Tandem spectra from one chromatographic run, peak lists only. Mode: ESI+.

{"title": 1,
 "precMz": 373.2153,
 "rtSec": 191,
 "mz": [89.059, 168.099, 186.124, 187.108, 188.098, 189.096, 194.076, 203.918, 232.127, 251.920, 252.964, 254.913, 258.046, 261.097, 283.175, 289.845, 299.139, 306.031, 308.905, 309.791, 309.870, 323.707, 329.218, 337.019, 345.129, 346.867, 351.075, 354.885, 356.894, 357.358, 371.225, 371.262],
 "relInt": [999, 316, 204, 217, 380, 310, 211, 428, 364, 191, 300, 233, 227, 220, 182, 262, 220, 223, 191, 169, 217, 96, 172, 89, 156, 166, 236, 514, 479, 348, 166, 249]}

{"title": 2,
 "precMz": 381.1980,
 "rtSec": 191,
 "mz": [89.060, 157.088, 174.070, 178.114, 182.038, 210.117, 210.166, 217.018, 217.108, 221.146, 240.108, 241.030, 251.086, 275.868, 280.826, 282.905, 283.173, 283.893, 288.913, 293.877, 297.133, 300.989, 305.848, 325.147, 337.918, 339.399, 341.951, 347.148, 354.911, 361.052, 365.903, 368.888, 372.870, 373.712, 379.191, 381.199],
 "relInt": [262, 320, 211, 285, 234, 224, 267, 282, 193, 325, 369, 226, 214, 280, 234, 252, 180, 282, 270, 203, 193, 163, 219, 231, 252, 318, 259, 214, 236, 191, 165, 193, 188, 168, 183, 999]}

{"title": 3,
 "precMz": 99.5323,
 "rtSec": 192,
 "mz": [78.998, 79.017, 83.003, 88.025, 89.070, 91.027, 97.030],
 "relInt": [362, 293, 353, 999, 54, 325, 971]}

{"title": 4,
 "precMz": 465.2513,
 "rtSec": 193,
 "mz": [179.028, 194.990, 217.049, 220.028, 296.858, 322.131, 332.864, 333.160, 333.867, 343.106, 350.880, 356.805, 360.673, 360.752, 368.881, 369.890, 371.377, 374.820, 386.961, 392.833, 396.675, 409.218, 410.851, 414.722, 422.185, 428.853, 429.358, 429.846, 446.862, 449.308, 454.764, 462.245, 462.743, 463.252, 463.750, 465.249],
 "relInt": [70, 64, 60, 70, 78, 62, 143, 105, 100, 62, 63, 66, 69, 62, 117, 61, 81, 107, 66, 109, 152, 63, 131, 61, 102, 86, 61, 125, 178, 70, 71, 116, 202, 209, 67, 999]}

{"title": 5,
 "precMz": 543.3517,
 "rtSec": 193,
 "mz": [97.028, 157.134, 166.075, 173.097, 179.121, 183.119, 185.128, 193.061, 201.179, 212.086, 228.135, 246.141, 247.153, 283.132, 298.211, 342.201, 359.229, 360.238, 361.224, 412.248, 413.245, 435.115, 490.391, 498.332, 498.483, 507.498, 508.002, 509.171, 513.779, 517.294, 518.996, 519.271, 523.769, 526.320, 536.304, 543.352],
 "relInt": [100, 172, 92, 108, 93, 94, 332, 120, 100, 125, 105, 598, 92, 102, 631, 116, 358, 143, 115, 157, 234, 105, 110, 197, 325, 640, 156, 94, 121, 100, 91, 129, 95, 207, 105, 999]}

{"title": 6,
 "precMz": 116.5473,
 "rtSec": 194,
 "mz": [99.003, 114.045, 115.008],
 "relInt": [563, 999, 601]}

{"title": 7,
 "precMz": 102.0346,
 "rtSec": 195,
 "mz": [79.019, 79.082, 84.961, 88.021, 88.110, 97.030],
 "relInt": [705, 46, 464, 999, 60, 584]}

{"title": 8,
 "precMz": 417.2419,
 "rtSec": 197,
 "mz": [89.061, 90.063, 133.087, 144.077, 155.096, 166.090, 177.113, 177.146, 178.114, 188.101, 195.120, 199.097, 221.135, 222.143, 227.172, 233.077, 239.146, 243.159, 283.173, 302.877, 303.035, 327.200, 330.398, 331.049, 331.178, 332.864, 349.180, 350.107, 350.871, 362.231, 368.880, 383.133, 396.879, 410.952, 415.249],
 "relInt": [773, 194, 999, 139, 108, 137, 361, 118, 72, 218, 58, 72, 126, 77, 59, 314, 112, 62, 109, 64, 79, 70, 58, 58, 102, 80, 95, 61, 92, 60, 72, 63, 87, 58, 77]}

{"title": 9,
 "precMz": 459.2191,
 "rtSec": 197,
 "mz": [179.025, 181.051, 193.063, 207.057, 211.067, 222.145, 233.072, 235.109, 240.113, 247.167, 249.064, 251.081, 273.992, 284.138, 332.850, 341.879, 348.157, 350.677, 360.664, 361.179, 370.174, 371.235, 378.215, 387.987, 388.985, 391.853, 409.655, 412.840, 414.196, 414.230, 416.009, 425.226, 428.225, 436.215, 436.720, 437.035],
 "relInt": [132, 179, 131, 180, 155, 157, 366, 177, 233, 159, 146, 461, 199, 124, 162, 134, 187, 146, 127, 248, 308, 132, 276, 150, 246, 131, 121, 159, 255, 169, 172, 160, 121, 999, 843, 150]}

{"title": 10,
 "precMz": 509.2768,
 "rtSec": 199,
 "mz": [148.064, 167.139, 181.048, 203.104, 213.033, 233.082, 274.900, 277.104, 318.846, 334.133, 344.836, 345.669, 372.791, 386.976, 395.484, 402.042, 412.956, 434.122, 437.441, 443.683, 466.212, 466.714, 470.799, 483.459, 489.224, 491.829, 494.396, 498.489, 498.711, 498.788, 506.264, 506.757, 507.267, 507.499, 509.271],
 "relInt": [73, 61, 64, 93, 70, 96, 59, 59, 71, 65, 73, 63, 65, 65, 104, 75, 66, 59, 64, 75, 61, 78, 69, 82, 72, 64, 77, 132, 61, 75, 173, 180, 132, 226, 999]}

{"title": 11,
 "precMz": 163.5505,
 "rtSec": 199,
 "mz": [105.035, 118.029, 119.997, 138.991, 144.996, 147.030, 162.011],
 "relInt": [999, 185, 307, 546, 375, 136, 341]}

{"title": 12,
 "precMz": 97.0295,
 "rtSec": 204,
 "mz": [97.011],
 "relInt": [999]}

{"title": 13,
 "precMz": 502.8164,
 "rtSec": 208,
 "mz": [75.067, 89.061, 133.085, 134.090, 144.076, 153.126, 177.113, 179.120, 193.084, 199.093, 210.117, 221.140, 251.982, 261.132, 298.163, 317.142, 324.340, 327.196, 332.185, 332.854, 362.834, 370.385, 384.036, 388.893, 393.211, 409.860, 434.849, 446.856, 447.842, 448.964, 467.069, 483.324, 495.291, 497.507, 497.745, 498.995],
 "relInt": [116, 706, 367, 117, 155, 138, 999, 130, 106, 109, 180, 327, 123, 147, 139, 106, 105, 119, 112, 115, 114, 108, 126, 123, 221, 123, 127, 112, 123, 107, 123, 120, 107, 136, 173, 112]}

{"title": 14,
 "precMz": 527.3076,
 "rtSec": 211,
 "mz": [89.061, 107.072, 133.087, 166.088, 177.111, 178.115, 188.103, 199.093, 210.115, 216.091, 219.123, 227.138, 232.127, 243.161, 254.142, 295.698, 298.174, 305.159, 320.186, 327.206, 391.187, 428.873, 463.248, 472.139, 479.445, 481.256, 498.485, 507.493, 524.309, 525.307, 527.304],
 "relInt": [365, 174, 999, 100, 282, 85, 267, 76, 136, 88, 78, 72, 121, 80, 232, 88, 107, 81, 80, 107, 94, 83, 80, 80, 79, 96, 73, 99, 255, 128, 139]}

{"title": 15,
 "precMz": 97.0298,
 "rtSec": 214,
 "mz": [78.999, 79.026, 79.076],
 "relInt": [982, 999, 319]}

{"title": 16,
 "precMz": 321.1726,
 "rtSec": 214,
 "mz": [123.116, 138.064, 152.104, 173.109, 186.091, 187.066, 193.947, 199.089, 208.096, 216.973, 224.896, 230.930, 232.931, 233.081, 233.934, 236.906, 241.935, 261.079, 265.148, 269.939, 277.099, 277.137, 281.209, 289.138, 291.148, 295.151, 298.932, 302.074, 303.075, 306.152, 306.955, 307.146, 311.173, 319.179, 319.221, 321.170],
 "relInt": [68, 69, 62, 91, 67, 56, 65, 25, 54, 44, 80, 80, 79, 63, 20, 30, 77, 85, 82, 117, 251, 140, 71, 65, 140, 61, 59, 66, 39, 310, 53, 69, 71, 62, 55, 999]}

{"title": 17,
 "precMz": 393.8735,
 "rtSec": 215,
 "mz": [89.061, 90.064, 102.068, 107.070, 117.090, 124.082, 133.088, 144.079, 164.099, 177.113, 188.106, 196.086, 199.123, 207.052, 219.051, 221.137, 233.070, 250.808, 265.168, 271.131, 283.172, 320.173, 321.124, 327.205, 328.215, 349.185, 353.224, 393.870],
 "relInt": [782, 77, 64, 73, 127, 123, 884, 95, 91, 521, 167, 74, 89, 75, 77, 314, 76, 65, 110, 89, 219, 66, 112, 116, 67, 75, 102, 999]}

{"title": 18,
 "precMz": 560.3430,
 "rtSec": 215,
 "mz": [89.059, 133.086, 173.043, 177.111, 178.117, 219.116, 221.138, 231.063, 243.144, 262.111, 262.908, 265.156, 283.165, 287.684, 310.911, 372.228, 388.894, 403.132, 407.985, 427.345, 436.897, 440.131, 465.831, 470.195, 485.705, 497.570, 504.307, 507.745, 516.165, 528.552, 538.473, 538.832, 542.549, 545.350, 557.306, 557.875],
 "relInt": [256, 999, 116, 409, 114, 125, 205, 109, 90, 100, 105, 89, 113, 102, 87, 108, 87, 102, 103, 86, 111, 100, 92, 86, 86, 134, 118, 90, 90, 121, 149, 88, 109, 698, 137, 116]}

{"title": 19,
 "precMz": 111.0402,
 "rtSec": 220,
 "mz": [79.018, 87.005, 90.525, 97.030, 98.510, 99.533, 108.551],
 "relInt": [233, 115, 201, 181, 208, 999, 45]}

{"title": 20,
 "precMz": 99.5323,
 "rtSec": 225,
 "mz": [88.025, 90.528, 97.029, 97.531, 99.534],
 "relInt": [999, 803, 327, 158, 301]}

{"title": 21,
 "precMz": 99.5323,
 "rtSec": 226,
 "mz": [79.018, 80.992, 87.005, 88.026, 97.030],
 "relInt": [373, 129, 261, 719, 999]}

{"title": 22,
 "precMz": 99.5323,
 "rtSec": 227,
 "mz": [79.018, 80.994, 87.014, 88.024, 97.028],
 "relInt": [550, 125, 42, 999, 210]}

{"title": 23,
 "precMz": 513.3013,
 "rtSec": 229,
 "mz": [87.046, 89.060, 117.091, 124.081, 133.086, 144.076, 146.094, 155.099, 164.103, 166.091, 177.113, 178.117, 188.102, 199.125, 210.116, 221.138, 232.131, 233.070, 239.149, 243.149, 254.145, 255.142, 276.152, 283.173, 327.201, 371.229, 375.205, 397.243, 437.231, 481.264, 511.277, 511.607],
 "relInt": [77, 776, 78, 76, 828, 85, 77, 188, 83, 94, 999, 96, 143, 131, 83, 162, 63, 90, 115, 61, 52, 49, 50, 179, 119, 59, 72, 50, 91, 53, 278, 266]}

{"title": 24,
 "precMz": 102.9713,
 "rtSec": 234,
 "mz": [84.961, 88.025],
 "relInt": [999, 162]}

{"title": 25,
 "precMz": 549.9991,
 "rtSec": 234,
 "mz": [89.060, 102.069, 103.071, 107.078, 133.088, 155.102, 168.106, 175.097, 177.109, 210.116, 221.136, 227.977, 233.071, 239.157, 243.120, 249.119, 250.913, 263.133, 263.156, 309.188, 311.877, 325.053, 419.222, 439.101, 440.781, 441.273, 454.725, 464.194, 482.206, 483.143, 484.903, 490.086, 523.016, 530.386, 542.040, 547.352],
 "relInt": [951, 254, 168, 111, 999, 122, 269, 202, 658, 138, 755, 117, 112, 238, 123, 144, 111, 159, 177, 198, 141, 119, 119, 177, 126, 112, 148, 116, 125, 125, 112, 119, 125, 128, 126, 150]}

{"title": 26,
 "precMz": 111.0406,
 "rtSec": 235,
 "mz": [88.025, 97.026, 100.032],
 "relInt": [999, 210, 417]}

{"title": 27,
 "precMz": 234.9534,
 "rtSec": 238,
 "mz": [110.974, 175.938, 184.135, 191.063, 198.051, 198.929, 199.931, 207.055, 209.070, 209.944, 216.945, 218.871, 225.062, 225.094, 234.952],
 "relInt": [130, 299, 55, 171, 208, 405, 161, 195, 150, 234, 234, 187, 205, 169, 999]}

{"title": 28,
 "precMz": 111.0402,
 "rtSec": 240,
 "mz": [79.020, 87.005, 99.013],
 "relInt": [879, 999, 871]}

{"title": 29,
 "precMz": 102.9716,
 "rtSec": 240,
 "mz": [79.018, 84.962, 88.025, 90.019, 97.030, 100.034, 102.973],
 "relInt": [170, 999, 653, 274, 445, 282, 333]}

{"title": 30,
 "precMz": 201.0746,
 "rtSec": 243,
 "mz": [164.928, 171.132, 178.959, 183.951, 183.988, 184.973, 201.075],
 "relInt": [58, 61, 44, 58, 48, 114, 999]}

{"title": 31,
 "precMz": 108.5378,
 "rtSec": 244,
 "mz": [86.006, 88.022, 97.027, 98.884],
 "relInt": [798, 999, 465, 180]}

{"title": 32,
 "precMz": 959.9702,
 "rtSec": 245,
 "mz": [213.118, 257.073, 318.098, 322.101, 327.112, 387.829, 394.191, 490.205, 552.146, 581.173, 581.673, 626.219, 630.209, 658.406, 668.148, 699.654, 704.725, 723.155, 760.252, 773.988, 779.724, 780.735, 811.899, 825.965, 862.222, 874.101, 880.494, 886.571, 888.667, 910.802, 911.274, 933.633, 948.264, 952.460, 956.481, 959.968],
 "relInt": [150, 192, 202, 204, 261, 140, 177, 209, 170, 150, 224, 162, 190, 221, 172, 177, 192, 138, 138, 162, 320, 197, 185, 145, 177, 153, 251, 150, 153, 165, 276, 187, 148, 352, 293, 999]}

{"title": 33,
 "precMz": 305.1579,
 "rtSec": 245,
 "mz": [97.067, 137.060, 167.068, 204.884, 208.109, 208.907, 216.118, 223.174, 247.185, 257.886, 258.938, 277.058, 279.997, 286.942, 295.910, 297.858, 297.890, 303.176, 305.160],
 "relInt": [103, 61, 75, 70, 61, 76, 78, 28, 63, 48, 69, 35, 86, 61, 18, 32, 56, 51, 999]}

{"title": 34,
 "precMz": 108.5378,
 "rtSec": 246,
 "mz": [87.004, 88.024, 90.968],
 "relInt": [601, 999, 424]}

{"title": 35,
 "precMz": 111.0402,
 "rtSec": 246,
 "mz": [74.975, 79.020, 88.023, 91.024, 97.029, 109.042],
 "relInt": [156, 189, 999, 139, 283, 262]}

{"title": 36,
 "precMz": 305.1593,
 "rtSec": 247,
 "mz": [109.103, 153.957, 193.064, 220.876, 229.079, 250.913, 253.924, 258.820, 259.896, 263.915, 266.133, 276.939, 278.095, 278.138, 282.962, 287.289, 288.935, 294.044, 295.902, 303.234, 305.161],
 "relInt": [68, 15, 52, 75, 72, 58, 64, 55, 33, 75, 72, 102, 53, 95, 115, 47, 60, 53, 83, 72, 999]}

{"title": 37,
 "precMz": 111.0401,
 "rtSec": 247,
 "mz": [87.005, 87.089, 88.023, 89.979, 90.035, 97.027, 99.014, 111.039],
 "relInt": [300, 62, 999, 38, 38, 484, 469, 120]}

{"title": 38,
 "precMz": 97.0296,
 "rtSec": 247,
 "mz": [97.008, 97.028, 97.517],
 "relInt": [999, 242, 458]}

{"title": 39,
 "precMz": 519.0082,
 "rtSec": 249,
 "mz": [99.039, 103.077, 191.127, 217.131, 219.061, 230.087, 233.081, 261.149, 273.081, 324.386, 327.197, 338.103, 342.116, 352.161, 360.113, 404.490, 408.223, 424.219, 454.936, 458.843, 481.800, 485.151, 498.503, 498.990, 501.752, 502.915, 507.499, 507.991, 508.412, 508.521, 509.583, 510.588],
 "relInt": [187, 361, 201, 201, 191, 195, 261, 222, 280, 215, 203, 201, 222, 195, 199, 187, 226, 234, 373, 216, 296, 209, 619, 199, 230, 236, 999, 402, 257, 282, 249, 477]}

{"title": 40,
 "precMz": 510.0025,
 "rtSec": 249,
 "mz": [89.058, 103.077, 127.021, 133.088, 166.085, 177.113, 180.108, 189.044, 207.053, 221.141, 231.749, 251.080, 277.102, 298.114, 303.111, 321.121, 325.122, 358.146, 370.156, 395.486, 408.823, 412.699, 419.217, 460.324, 466.849, 490.995, 495.410, 498.488, 499.484, 502.907, 507.196, 507.265, 507.496, 508.007],
 "relInt": [109, 151, 140, 234, 209, 120, 109, 482, 120, 207, 139, 119, 184, 115, 128, 119, 161, 109, 111, 141, 140, 205, 154, 153, 135, 109, 174, 412, 112, 142, 109, 145, 999, 261]}

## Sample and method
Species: Homo sapiens
Mass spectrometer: maXis
Preparation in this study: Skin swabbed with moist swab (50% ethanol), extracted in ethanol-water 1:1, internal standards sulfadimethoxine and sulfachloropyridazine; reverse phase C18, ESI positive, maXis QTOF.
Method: C18 reverse phase, ESI positive, maXis
Material: facial skin swab
Clinical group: healthy
Extract: ethanol-water 1:1
Title: Shiseido skin samples
